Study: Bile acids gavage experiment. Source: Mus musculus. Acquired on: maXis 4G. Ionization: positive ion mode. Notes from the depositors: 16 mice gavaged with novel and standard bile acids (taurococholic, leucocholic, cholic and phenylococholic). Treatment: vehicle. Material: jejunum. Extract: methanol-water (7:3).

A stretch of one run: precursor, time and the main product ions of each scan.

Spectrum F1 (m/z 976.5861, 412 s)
strong (>30%): 464.3109 465.3130 468.3055 510.3520
medium (5-30%): 310.3112 327.2871 446.3034 450.3012 466.3226 469.3115 506.3265 508.3691 509.3667 511.3593 522.3469 544.3420
weak (<5%): 184.0705 328.2867

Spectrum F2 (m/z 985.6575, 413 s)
strong (>30%): 522.3517 523.3527
medium (5-30%): 104.1082 184.0712 464.3078 480.3168 504.3342 510.3522 524.3632 532.3332
weak (<5%): 511.3593

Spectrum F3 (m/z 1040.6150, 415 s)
strong (>30%): 532.3339
medium (5-30%): 104.1077 473.2585 510.3561 531.2685 532.2667 533.3376
weak (<5%): 530.3549 534.3410

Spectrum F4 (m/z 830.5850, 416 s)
strong (>30%): 532.3348
medium (5-30%): 104.1083 473.2624 474.2694 530.3521 533.3378 534.3434

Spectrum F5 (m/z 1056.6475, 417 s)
strong (>30%): 548.3676 549.3703
medium (5-30%): 104.0941 104.1086 184.0729 510.3539 531.2677 532.3397 546.2744 550.3803 570.3480
weak (<5%): 339.2844 530.3604 545.3345 553.2488 554.2613 756.5488

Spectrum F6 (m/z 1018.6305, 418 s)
strong (>30%): 337.2719 510.3522
medium (5-30%): 104.1065 263.2315 338.2735 473.2620 491.2685 508.3793 511.3569
weak (<5%): 155.0069 184.0761 247.0569 339.2781 474.2744 512.3605

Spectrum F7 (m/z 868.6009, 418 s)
strong (>30%): 104.1065 570.3461 571.3475
medium (5-30%): 193.0767 208.9952 245.2319 495.1779 511.2779 512.2817 544.3494 570.2650
weak (<5%): 79.0590 101.0617 105.1019 120.0818 159.0940 323.1506 339.2917 424.2953 528.2839 548.3724

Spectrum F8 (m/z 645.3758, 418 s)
strong (>30%): 188.0912 341.3023
medium (5-30%): 122.0620 134.0595 140.0684 152.0708 206.1004 220.0347 294.0730 342.3039 351.2513 542.3210 560.3304 561.3339
weak (<5%): 170.0808 207.1039 250.0426 562.3360

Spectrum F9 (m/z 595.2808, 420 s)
strong (>30%): 184.0738 313.2742
medium (5-30%): 104.1102 148.0023 149.1364 176.9940 199.1501 203.1785 227.1384 246.9993 265.0061 283.0145 284.0225 314.2708 339.2940 368.3286 415.2242 433.2186 462.2582 473.2005 509.2591 595.2745

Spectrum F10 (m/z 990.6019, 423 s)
strong (>30%): 341.3030 482.3246
medium (5-30%): 342.3078 483.3265 504.3075 505.3055
weak (<5%): 510.3575

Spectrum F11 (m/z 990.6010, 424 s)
strong (>30%): 341.3035
medium (5-30%): 342.3034 482.3228 504.3044
weak (<5%): 483.3207

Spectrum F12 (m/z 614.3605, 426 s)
strong (>30%): 158.0809 341.3007
medium (5-30%): 122.0597 140.0687 146.9826 176.0912 177.0919 220.0338 294.0741 339.2845 342.3066 487.2826 542.3232 546.3501 560.3259 561.3371
weak (<5%): 155.0063 340.2861

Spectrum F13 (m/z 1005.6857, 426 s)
strong (>30%): 184.0721 524.3688 525.3710
medium (5-30%): 546.3525
weak (<5%): 185.0755 526.3774

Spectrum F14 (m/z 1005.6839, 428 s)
strong (>30%): 184.0722 524.3676
medium (5-30%): 525.3715

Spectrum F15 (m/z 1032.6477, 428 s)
strong (>30%): 184.0720 524.3695 546.3459 547.3569
medium (5-30%): 185.0750 482.3147 487.2716 488.2796 525.3719 526.3771 546.2631 548.3552
weak (<5%): 510.3470

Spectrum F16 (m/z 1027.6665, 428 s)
strong (>30%): 546.3501
medium (5-30%): 184.0719 487.2766 524.3629 547.3515 548.3574
weak (<5%): 525.3685

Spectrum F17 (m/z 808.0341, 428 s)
strong (>30%): 184.0745 546.3505 547.3516
medium (5-30%): 185.0863 213.0727 293.2014 341.3057 342.2949 381.2190 465.3165 482.3181 483.3187 488.2866 524.3739 545.2952 548.3555 805.5455
weak (<5%): 631.3652

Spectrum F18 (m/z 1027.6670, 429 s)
strong (>30%): 546.3487 547.3513
medium (5-30%): 184.0731 487.2774 524.3696
weak (<5%): 548.3634

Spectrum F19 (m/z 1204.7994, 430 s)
strong (>30%): 482.3210 963.6424
medium (5-30%): 483.3242 964.6414 965.6478
weak (<5%): 484.3309

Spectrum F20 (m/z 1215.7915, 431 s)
strong (>30%): 482.3219 504.3036
medium (5-30%): 483.3271 505.3053 734.5699 963.6393 964.6528 985.6169 986.6252
weak (<5%): 484.3311 735.5686 965.6495

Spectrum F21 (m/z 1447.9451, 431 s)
strong (>30%): 482.3214
medium (5-30%): 483.3250 484.3276 963.6400 964.6439 965.6470

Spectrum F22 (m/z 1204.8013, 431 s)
strong (>30%): 482.3222
medium (5-30%): 483.3261 963.6401 964.6437 965.6412
weak (<5%): 484.3305

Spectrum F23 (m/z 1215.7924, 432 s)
strong (>30%): 482.3202 504.3067
medium (5-30%): 464.3106 483.3309 505.3073 524.3721 525.3696 546.3446 734.5709 735.5526 963.6437 964.6495 985.6326 987.6204
weak (<5%): 506.3095 923.0165 986.6490 987.6769 1069.7368

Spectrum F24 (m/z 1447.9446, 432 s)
strong (>30%): 482.3217
medium (5-30%): 483.3261 484.3294 963.6418 964.6454
weak (<5%): 965.6481

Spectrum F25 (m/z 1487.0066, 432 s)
strong (>30%): 524.3688
medium (5-30%): 525.3729 526.3738 1005.6885 1006.6917

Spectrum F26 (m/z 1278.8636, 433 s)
strong (>30%): 524.3683 546.3500
medium (5-30%): 525.3684 526.3901 547.3529 548.3412 1027.5972 1027.6672 1047.7335 1048.7313 1069.7181
weak (<5%): 524.2937

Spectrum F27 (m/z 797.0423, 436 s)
strong (>30%): 524.3687 546.3494
medium (5-30%): 104.1073 487.2766 525.3724 547.3560
weak (<5%): 184.0718 526.3754

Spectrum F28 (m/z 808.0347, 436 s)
strong (>30%): 546.3488
medium (5-30%): 104.1073 487.2713 524.3726 547.3535
weak (<5%): 184.0704 548.3591

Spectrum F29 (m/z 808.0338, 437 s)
strong (>30%): 546.3488
medium (5-30%): 104.1085 184.0750 487.2778 547.3557
weak (<5%): 524.3654 548.3538

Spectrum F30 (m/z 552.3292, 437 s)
strong (>30%): 184.0721
medium (5-30%): 104.1069 185.0750 282.0096 300.0082 506.3582 507.3554 524.3698 550.3843
weak (<5%): 240.0983 284.0043 490.2875

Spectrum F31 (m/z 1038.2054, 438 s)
strong (>30%): 524.3685 525.3671 546.3452
medium (5-30%): 526.3760 527.3743 547.3508 548.3651
weak (<5%): 104.1069

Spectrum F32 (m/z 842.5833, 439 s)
strong (>30%): 546.3509 547.3539
medium (5-30%): 104.1069 487.2755 488.2788 548.3578

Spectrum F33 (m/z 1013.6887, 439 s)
strong (>30%): 524.3732 525.3733 546.3506
medium (5-30%): 104.1095 341.3066 487.2809 526.3804 547.3530 548.3634 550.3865

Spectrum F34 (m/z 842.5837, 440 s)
strong (>30%): 487.2780 546.3521
medium (5-30%): 104.1079 488.2708 547.3557
weak (<5%): 548.3569

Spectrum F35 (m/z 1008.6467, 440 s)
strong (>30%): 524.3683
medium (5-30%): 184.0734 525.3718 526.3724 546.3523
weak (<5%): 104.1078

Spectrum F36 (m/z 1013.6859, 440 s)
strong (>30%): 524.3688 525.3727 546.3506 547.3561 550.3853
medium (5-30%): 104.1070 184.0741 341.3040 487.2743 526.3814 529.2462 548.3574 551.3875
weak (<5%): 572.3615

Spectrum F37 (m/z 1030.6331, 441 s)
strong (>30%): 524.3704 546.3515
medium (5-30%): 104.1066 184.0725 487.2858 525.3787 546.2932 547.3547 548.3550 550.3813 551.3934
weak (<5%): 526.3854

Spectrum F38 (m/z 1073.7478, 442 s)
strong (>30%): 524.3683 550.3840
medium (5-30%): 104.1087 184.0716 466.3218 467.3283 525.3717 532.3716 546.3436 551.3932 1073.7495
weak (<5%): 547.3619 572.3682 627.4727

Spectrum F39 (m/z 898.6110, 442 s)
strong (>30%): 546.3519
medium (5-30%): 104.1075 487.2795 547.3540
weak (<5%): 488.2821 572.3696

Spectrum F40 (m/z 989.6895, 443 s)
strong (>30%): 524.3665
medium (5-30%): 104.1074 184.0757 466.3235 525.3723 546.3456
weak (<5%): 526.3707

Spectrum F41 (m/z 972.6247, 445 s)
strong (>30%): 341.3040 524.3669 525.3729
medium (5-30%): 104.1054 184.0700 466.3225 507.2632 510.3878 526.3159 546.3466
weak (<5%): 506.3474

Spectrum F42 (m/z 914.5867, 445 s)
strong (>30%): 466.3254
medium (5-30%): 155.0096 169.0247 294.3131 337.2751 448.3128 467.3310 468.3386 471.2540
weak (<5%): 83.0888 183.0295 312.3159 314.9994 425.2972 471.2228 546.3577 547.3530

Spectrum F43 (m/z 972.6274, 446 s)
strong (>30%): 341.3015 524.3699 525.3716
medium (5-30%): 184.0720 342.3018 466.3287 506.3540 508.2964 526.3157
weak (<5%): 104.1067 421.2676 489.3121 525.3163 526.3796 527.3268

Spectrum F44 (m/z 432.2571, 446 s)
strong (>30%): 113.0010
medium (5-30%): 93.0699 94.9951 97.0999 112.9799 114.0064 122.1036 131.0115 137.1289 152.0252 169.0257 228.9757 430.2581
weak (<5%): 160.0708 308.2612

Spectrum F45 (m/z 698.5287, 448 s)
strong (>30%): 346.2703
medium (5-30%): 347.2711 375.2498 376.2518

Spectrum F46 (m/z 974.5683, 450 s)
strong (>30%): 341.3003 524.3663 526.3090
medium (5-30%): 88.0417 106.0506 184.0706 260.0490 342.3040 343.3074 421.2689 422.2670 508.3039 509.3010 525.3716 527.3130 528.3185
weak (<5%): 186.0166 529.2483

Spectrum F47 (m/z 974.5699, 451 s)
strong (>30%): 341.3028 421.2677 508.2973 526.3098
medium (5-30%): 88.0423 106.0502 155.0124 342.3057 354.2959 422.2702 509.3078 524.3690 525.3648 527.3136
weak (<5%): 343.3141 528.3136

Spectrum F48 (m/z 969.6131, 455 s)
strong (>30%): 341.3030 421.2635 526.3134
medium (5-30%): 106.0517 155.0086 242.0452 260.0575 342.3070 354.2918 355.3025 422.2788 508.2997 509.3090 510.2994 524.3644 527.3129 923.0093
weak (<5%): 267.2621 351.2488 538.4023

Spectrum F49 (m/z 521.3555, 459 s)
strong (>30%): 104.1070 184.0712
medium (5-30%): 155.0092 195.1019 237.2169 258.1052 341.3053 385.1874 386.1906 506.3639
weak (<5%): 135.1208 140.0641 173.0242 231.0194 351.2591 354.3033 387.1840 421.2685

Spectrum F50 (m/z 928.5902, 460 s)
strong (>30%): 341.3012 421.2679 526.3105
medium (5-30%): 88.0397 106.0516 155.0100 242.0448 260.0540 342.3069 354.2980 422.2712 508.3046 509.2981 527.3171

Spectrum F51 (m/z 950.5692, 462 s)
strong (>30%): 548.2913
medium (5-30%): 106.0490 341.3018 443.2448 461.2592 546.3448 549.2975 550.2932 623.3300
weak (<5%): 187.0347 547.3422

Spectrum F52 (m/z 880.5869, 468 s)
strong (>30%): 341.3020 421.2671 526.3115
medium (5-30%): 106.0500 155.0087 260.0519 342.3050 422.2754 508.3000 527.3176
weak (<5%): 354.2963

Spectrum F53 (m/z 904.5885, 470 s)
strong (>30%): 341.3028 526.3089
medium (5-30%): 106.0495 155.0115 260.0517 342.3056 354.3023 421.2666 422.2727 461.2590 508.3007 527.3168 548.2946 549.2988
weak (<5%): 343.3081

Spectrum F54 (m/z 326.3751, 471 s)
strong (>30%): 186.2204 326.3751
medium (5-30%): 184.2058 187.2241

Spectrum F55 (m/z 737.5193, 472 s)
strong (>30%): 184.0721 263.2352 377.2640 378.2671 379.2694 411.2020
medium (5-30%): 245.2252 264.2409 337.2688 355.2824 380.2735 383.2402 383.7445 384.2413 409.1833 412.2042 413.1961 734.5629 735.5770
weak (<5%): 246.2266 315.0847 338.2739

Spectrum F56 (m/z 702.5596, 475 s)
strong (>30%): 184.0724 348.2847 377.2634
medium (5-30%): 185.0763 347.1943 349.2885 378.2658

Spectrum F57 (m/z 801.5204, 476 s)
strong (>30%): 377.2651 447.2466
medium (5-30%): 182.0784 184.0708 313.2628 378.2622 411.2013 448.2471 448.2740 449.2831
weak (<5%): 449.2436

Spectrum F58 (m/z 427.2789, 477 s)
strong (>30%): 85.0300 120.0820 144.1015 169.0266
medium (5-30%): 86.0325 91.0571 95.0904 97.1025 103.0555 103.0775 110.1048 113.0020 137.1316 166.0822 167.0895 187.0330 223.0778 285.2725 311.2917 313.2666 369.3028 427.2821

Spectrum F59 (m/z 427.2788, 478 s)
strong (>30%): 85.0298 112.9986 144.1007
medium (5-30%): 120.0800 169.0249 311.2894 313.2697 314.2803 369.2995 427.2787
weak (<5%): 267.2684 370.3018

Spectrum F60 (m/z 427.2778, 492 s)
strong (>30%): 113.0004 169.0246
medium (5-30%): 84.0490 85.0261 95.0897 114.0040 121.0973 123.0433 137.0949 145.0570 163.0698 179.0621 203.1017 225.0334 311.2940 313.2708 314.2773 354.1132
weak (<5%): 258.2086 262.0427

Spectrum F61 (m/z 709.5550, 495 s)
strong (>30%): 353.2638 379.2793
medium (5-30%): 354.2677 380.2838

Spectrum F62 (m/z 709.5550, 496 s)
strong (>30%): 353.2628 379.2783
medium (5-30%): 354.2665 380.2815

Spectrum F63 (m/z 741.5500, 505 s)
strong (>30%): 379.2804 380.2833 381.2860
medium (5-30%): 382.2901 385.2635
weak (<5%): 413.2164
